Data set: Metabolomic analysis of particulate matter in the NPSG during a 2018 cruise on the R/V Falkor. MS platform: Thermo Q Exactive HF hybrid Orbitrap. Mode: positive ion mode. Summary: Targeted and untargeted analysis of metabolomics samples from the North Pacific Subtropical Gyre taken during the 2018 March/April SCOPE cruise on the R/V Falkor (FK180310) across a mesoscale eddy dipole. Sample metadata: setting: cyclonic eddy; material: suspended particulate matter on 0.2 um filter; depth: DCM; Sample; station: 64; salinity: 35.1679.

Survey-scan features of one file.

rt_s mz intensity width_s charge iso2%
751 137.984 4.4e5 4 - -
751 163.033 4.3e5 4 - -
751 103.087 4.2e5 5 - -
751 272.970 3.5e5 4 - -
758 296.046 8.4e5 190 - -
759 62.982 1.4e6 4 - -
759 87.092 8.8e5 5 - -
759 120.972 6.4e5 4 - -
761 128.954 7.9e6 5 - -
761 186.944 6.9e5 5 - -
768 128.954 3.4e6 3 - -
768 62.982 1.4e6 3 - -
768 87.092 7.4e5 4 - -
768 120.972 6.6e5 3 - -
768 64.016 4.6e5 4 - -
768 186.944 4.4e5 4 - -
774 128.954 8.1e6 4 - -
774 87.092 2.9e6 4 - -
774 62.982 1.4e6 4 - -
774 111.092 1.4e6 4 - -
774 126.103 1.2e6 4 - -
774 186.944 8.9e5 4 - -
774 120.973 8.1e5 4 - -
774 130.098 6.0e5 4 - -
774 114.103 5.3e5 4 - -
774 97.076 5.3e5 9 - -
774 153.113 5.1e5 5 - -
774 85.077 4.6e5 5 - -
774 112.087 4.3e5 4 - -
774 98.072 3.8e5 11 - -
774 226.937 3.8e5 6 - -
774 103.087 3.8e5 4 - -
780 224.979 5.4e5 5 - -
787 87.092 2.1e6 4 - -
787 262.888 8.5e5 5 - -
787 111.092 7.9e5 6 - -
787 257.932 6.6e5 5 - -
787 126.103 6.5e5 5 - -
787 183.965 6.1e5 4 - -
787 164.921 6.0e5 5 - -
